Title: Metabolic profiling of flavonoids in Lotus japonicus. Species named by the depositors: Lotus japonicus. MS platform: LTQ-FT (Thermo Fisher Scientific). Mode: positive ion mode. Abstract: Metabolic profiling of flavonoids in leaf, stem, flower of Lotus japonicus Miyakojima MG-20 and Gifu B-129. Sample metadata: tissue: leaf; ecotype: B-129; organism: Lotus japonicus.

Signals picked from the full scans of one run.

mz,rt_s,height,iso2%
1035.170,1724,2.9e4,-
999.207,1724,2.4e4,-
783.111,1724,2.1e4,-
775.117,1725,4.3e4,-
279.026,1725,2.6e4,-
1330.502,1725,2.4e4,-
1035.058,1725,5.7e4,-
500.107,1726,7.9e4,-
258.097,1726,6.2e4,-
1164.440,1726,5.1e4,-
1051.201,1726,4.3e4,-
896.223,1726,3.3e4,-
498.161,1726,2.9e4,-
620.139,1726,2.5e4,-
1276.296,1726,2.4e4,-
1165.066,1726,2.3e4,-
252.740,1726,2.1e4,-
378.618,1726,1.6e4,-
638.652,1727,7.4e4,-
1194.699,1727,2.2e4,-
1199.308,1727,1.9e4,-
1189.021,1727,1.7e4,-
1154.298,1728,1.0e5,-
376.038,1728,8.7e4,-
252.405,1728,8.7e4,-
378.035,1728,7.5e4,-
422.618,1728,5.4e4,-
241.071,1728,5.3e4,-
252.743,1728,3.3e4,-
1052.204,1728,3.2e4,-
743.167,1728,3.2e4,-
758.190,1728,3.2e4,-
1275.292,1728,3.2e4,-
422.613,1728,2.7e4,-
379.613,1728,2.3e4,-
1008.162,1728,2.2e4,-
1104.704,1728,1.7e4,-
639.155,1728,5.9e4,-
543.047,1728,3.5e4,-
1164.565,1728,6.1e4,-
820.200,1728,4.2e4,-
1059.195,1728,3.0e4,60
1198.807,1728,2.8e4,-
550.849,1728,2.1e4,-
1189.524,1728,1.7e4,-
503.116,1729,4.9e4,-
536.059,1729,3.2e4,-
389.601,1729,4.1e4,-
868.220,1729,3.5e4,-
389.597,1729,2.2e4,-
1063.192,1729,1.9e4,-
423.120,1729,1.8e4,-
1365.071,1730,5.3e4,-
1330.931,1730,3.4e4,-
241.071,1730,3.4e4,-
1164.314,1730,3.3e4,-
1134.056,1731,1.6e4,-
304.641,1731,1.6e4,-
1296.069,1732,2.9e4,-
1009.274,1732,1.8e4,-
1330.645,1732,3.9e4,-
786.332,1732,2.7e4,-
266.232,1732,2.7e4,-
1296.211,1733,4.7e4,-
249.206,1733,4.2e4,-
271.188,1733,1.6e4,-
711.216,1734,3.9e4,-
409.183,1734,2.9e4,-
1135.058,1735,4.0e4,-
1296.922,1735,3.3e4,-
260.111,1735,7.4e4,-
1139.608,1735,5.2e4,-
404.228,1736,7.6e4,-
781.206,1736,3.8e4,-
252.739,1736,2.5e4,-
518.118,1736,2.1e4,-
1297.071,1736,6.1e4,-
818.954,1736,2.9e4,-
969.289,1737,4.6e4,-
378.619,1737,2.2e4,-
434.114,1737,7.6e4,-
796.153,1737,2.4e4,-
818.982,1738,3.4e4,-
377.042,1738,6.6e4,-
814.988,1739,7.5e4,-
1155.803,1739,5.5e4,-
434.116,1739,5.2e4,-
919.271,1739,4.6e4,-
761.230,1739,2.4e4,-
297.583,1739,1.7e4,-
756.718,1739,1.7e4,-
796.178,1740,4.6e4,-
817.989,1740,2.5e4,-
380.032,1740,2.0e4,-
757.271,1740,1.9e4,-
1082.328,1740,1.7e4,-
252.741,1741,3.8e4,-
252.740,1741,3.1e4,-
266.232,1741,2.9e4,-
1156.304,1741,2.0e4,-
434.109,1742,1.1e5,-
377.042,1742,3.9e4,-
379.108,1742,1.0e5,-
374.145,1742,5.6e4,-
249.206,1742,3.5e4,-
1081.324,1742,3.0e4,-
1365.493,1742,2.6e4,48
1135.310,1742,2.2e4,-
388.097,1742,1.8e4,-
820.979,1742,1.6e4,-
784.178,1743,3.0e4,-
954.248,1743,2.4e4,-
816.985,1744,6.9e4,-
812.990,1744,3.3e4,-
815.991,1744,2.8e4,-
777.195,1745,6.2e4,-
1134.182,1745,3.3e4,-
768.201,1745,2.6e4,-
1296.064,1745,2.3e4,-
814.961,1746,3.9e4,-
389.601,1746,3.2e4,-
1178.407,1746,2.3e4,-
379.039,1747,4.4e4,-
819.131,1747,2.2e4,-
266.232,1747,3.5e4,-
841.171,1747,2.7e4,-
1189.022,1747,2.0e4,-
816.957,1747,3.0e4,-
420.180,1747,1.8e4,-
1296.782,1748,9.4e4,-
377.042,1748,5.3e4,-
781.176,1748,2.9e4,-
815.224,1749,5.7e4,-
810.388,1749,9.8e4,-
422.196,1749,7.8e4,-
249.206,1751,3.2e4,-
250.208,1751,3.6e4,-
556.239,1752,2.1e4,-
528.277,1752,1.9e4,-
1296.636,1752,4.9e4,-
271.188,1754,2.3e4,-
1101.655,1754,2.0e4,-
656.313,1754,1.8e4,-
443.131,1755,1.6e4,-
573.229,1756,7.2e4,-
924.217,1756,2.8e4,-
454.122,1756,1.8e4,-
394.150,1756,1.6e4,-
765.184,1757,3.8e4,-
578.184,1757,2.5e4,-
371.602,1757,1.9e4,-
556.202,1757,1.6e4,-
570.326,1758,2.5e4,-
277.138,1759,2.7e4,-
816.964,1759,1.8e4,-
1134.800,1760,7.2e4,-
1297.058,1760,5.2e4,-
909.221,1760,3.2e4,-
611.285,1762,2.0e4,-
378.035,1763,5.8e4,-
229.179,1763,2.4e4,-
551.339,1763,3.3e4,-
1296.064,1763,2.9e4,-
408.259,1764,4.2e4,-
266.232,1764,3.4e4,-
410.206,1764,1.7e4,-
391.233,1765,4.0e4,-
798.484,1765,2.9e4,-
414.218,1765,2.9e4,-
605.820,1765,2.4e4,-
429.183,1765,4.8e4,-
1008.497,1765,4.5e4,-
800.431,1766,4.9e4,-
429.188,1766,4.8e4,-
819.413,1766,1.6e4,-
1296.632,1766,3.6e4,-
413.214,1767,1.1e5,-
605.319,1767,3.3e4,-
373.222,1767,2.9e4,-
1296.208,1767,1.6e4,-
376.038,1768,6.1e4,-
410.206,1768,1.7e4,-
249.206,1768,3.8e4,-
1127.685,1770,1.6e4,-
657.720,1771,2.1e4,-
559.856,1772,3.0e4,-
379.038,1772,2.7e4,-
656.312,1772,1.8e4,-
1139.614,1773,7.9e4,-
455.127,1773,1.8e4,-
454.117,1773,1.9e4,-
573.229,1774,7.9e4,-
443.131,1774,7.7e4,-
903.288,1774,7.1e4,24
908.217,1774,5.5e4,-
443.126,1774,3.3e4,-
1134.306,1774,2.1e4,-
578.184,1774,2.1e4,-
295.424,1774,2.0e4,-
905.234,1774,1.8e4,-
556.202,1774,1.7e4,-
295.421,1774,1.6e4,-
924.217,1775,1.0e5,12
454.122,1775,4.2e4,-
249.206,1776,3.7e4,-
454.155,1776,3.6e4,-
927.806,1776,2.2e4,-
376.038,1777,6.0e4,-
927.950,1777,4.5e4,-
266.232,1777,3.5e4,-
1101.655,1777,2.3e4,-
462.608,1777,2.1e4,-
1319.737,1777,2.1e4,-
550.848,1777,2.0e4,-
1099.618,1777,1.1e5,-
909.222,1777,8.8e4,-
929.383,1777,2.5e4,-
1083.607,1778,5.8e4,-
928.950,1778,5.4e4,-
942.670,1778,4.9e4,-
845.234,1778,2.9e4,-
603.239,1778,2.7e4,-
1134.431,1778,2.4e4,-
1145.295,1778,1.7e4,-
1298.726,1779,4.2e4,-
942.957,1779,4.1e4,-
1100.282,1779,3.7e4,-
942.528,1779,2.6e4,-
1082.274,1779,2.4e4,-
928.092,1780,8.0e4,-
1299.127,1780,6.6e4,-
1299.527,1780,6.0e4,-
943.100,1780,4.1e4,-
1141.657,1780,3.9e4,-
1100.617,1780,3.1e4,-
1319.538,1780,2.7e4,-
1092.111,1780,2.4e4,-
1319.336,1780,2.1e4,-
928.665,1781,1.1e5,-
1299.327,1781,8.1e4,-
377.145,1781,4.1e4,-
943.243,1781,2.6e4,-
943.386,1781,2.5e4,-
936.238,1781,2.1e4,-
936.095,1781,1.9e4,-
942.383,1781,1.6e4,-
1082.441,1781,9.7e4,-
909.220,1781,5.4e4,-
950.964,1781,3.4e4,-
1104.703,1781,2.6e4,-
1082.607,1782,1.0e5,-
928.808,1782,8.0e4,-
1298.927,1782,4.5e4,-
1092.277,1782,3.6e4,-
1114.452,1782,3.5e4,-
1092.611,1782,3.0e4,-
936.809,1782,2.5e4,-
936.381,1782,2.5e4,-
1092.945,1782,1.8e4,-
1336.539,1782,1.8e4,-
810.385,1782,9.6e4,-
1093.113,1782,7.9e4,-
1109.655,1782,4.1e4,-
955.102,1783,2.5e4,-
1319.135,1783,2.7e4,-
936.525,1783,3.3e4,-
936.667,1783,3.1e4,-
969.538,1783,1.9e4,-
851.222,1783,1.8e4,-
1130.458,1783,1.8e4,-
818.919,1784,2.3e4,-
377.145,1784,6.3e4,-
1300.327,1784,1.6e4,-
942.812,1785,5.6e4,-
1336.741,1785,5.0e4,-
1114.620,1785,1.9e4,-
266.232,1785,3.4e4,-
1113.617,1785,2.5e4,-
1130.626,1785,1.7e4,-
1114.285,1786,2.5e4,-
207.161,1787,1.1e5,-
249.206,1787,3.7e4,-
870.266,1787,2.4e4,-
892.248,1787,1.9e4,-
1130.792,1787,1.8e4,-
376.038,1789,5.1e4,-
266.232,1789,3.2e4,-
954.815,1789,2.1e4,-
1101.655,1790,1.8e4,-
224.187,1793,1.1e5,-
1141.604,1793,3.9e4,-
1134.688,1793,3.0e4,-
814.974,1793,2.1e4,-
603.335,1795,2.4e4,-
376.038,1796,6.1e4,-
895.248,1796,1.9e4,-
873.265,1797,4.5e4,-
249.206,1797,3.8e4,-
603.241,1797,3.2e4,-
266.232,1797,3.1e4,-
851.199,1797,7.0e4,-
562.154,1797,2.5e4,-
851.221,1798,1.1e5,-
414.620,1798,2.7e4,-
867.195,1798,2.6e4,-
433.113,1798,1.8e4,-
845.234,1799,2.5e4,-
558.201,1799,2.1e4,-
1289.486,1799,4.2e4,-
610.265,1800,7.6e4,-
851.197,1800,6.2e4,-
557.198,1800,9.3e4,-
540.171,1800,2.0e4,-
1289.625,1801,1.6e4,-
1096.361,1801,1.6e4,-
1289.338,1803,1.6e4,-
249.206,1804,3.4e4,-
266.232,1804,3.4e4,-
1101.655,1804,1.9e4,-
379.100,1805,5.8e4,-
378.035,1805,5.6e4,-
260.111,1806,5.4e4,-
435.152,1806,3.8e4,-
892.284,1806,2.1e4,-
271.188,1806,1.9e4,-
435.147,1806,1.7e4,-
380.030,1808,4.9e4,-
562.333,1808,1.7e4,-
379.041,1809,5.9e4,-
735.210,1810,3.0e4,-
374.144,1810,2.6e4,-
249.206,1812,3.4e4,-
266.232,1814,3.0e4,-
866.094,1814,2.8e4,-
271.188,1814,2.1e4,-
378.035,1815,5.9e4,-
375.231,1816,1.7e4,-
838.384,1816,3.0e4,-
865.760,1816,2.4e4,-
1139.605,1817,6.4e4,-
249.206,1817,3.5e4,-
562.153,1818,3.3e4,-
378.118,1818,2.6e4,-
578.117,1819,2.6e4,-
1096.360,1819,1.8e4,-
1101.655,1820,1.8e4,-
540.171,1820,1.6e4,-
651.249,1821,1.9e4,-
578.127,1821,1.6e4,-
1118.678,1822,4.0e4,-
249.206,1822,3.7e4,-
865.237,1824,7.5e4,11
866.206,1824,1.9e4,-
271.188,1825,2.1e4,-
810.389,1825,4.6e4,-
870.302,1827,6.1e4,13
376.038,1828,6.0e4,-
843.219,1829,5.6e4,-
266.232,1829,3.5e4,-
662.857,1829,2.5e4,-
942.323,1829,1.9e4,-
570.325,1829,1.9e4,-
562.333,1829,1.7e4,-
609.271,1829,1.1e5,-
272.192,1829,2.2e4,-
277.140,1829,2.0e4,-
814.969,1829,1.9e4,-
884.281,1830,4.9e4,-
810.389,1832,7.2e4,-
662.605,1833,3.3e4,-
266.232,1834,3.5e4,-
249.206,1837,3.3e4,-
436.632,1838,2.0e4,-
379.036,1839,3.6e4,-
895.247,1841,7.3e4,13
249.206,1841,3.2e4,-
378.035,1847,5.0e4,-
249.206,1847,3.5e4,-
682.502,1848,4.0e4,-
758.220,1848,2.3e4,-
682.075,1849,2.1e4,-
266.232,1850,2.5e4,-
796.087,1850,1.9e4,-
1101.655,1850,1.8e4,-
795.418,1850,1.6e4,-
370.171,1851,4.0e4,-
277.141,1852,1.7e4,-
795.585,1852,2.3e4,-
795.753,1854,3.3e4,-
682.361,1854,3.3e4,-
795.920,1854,3.2e4,-
207.160,1854,1.0e5,-
682.216,1854,4.1e4,-
1109.661,1854,2.0e4,-
242.401,1855,2.2e4,-
271.188,1855,1.9e4,-
376.038,1856,4.9e4,-
249.206,1856,3.9e4,-
380.032,1856,2.0e4,-
954.902,1856,2.5e4,-
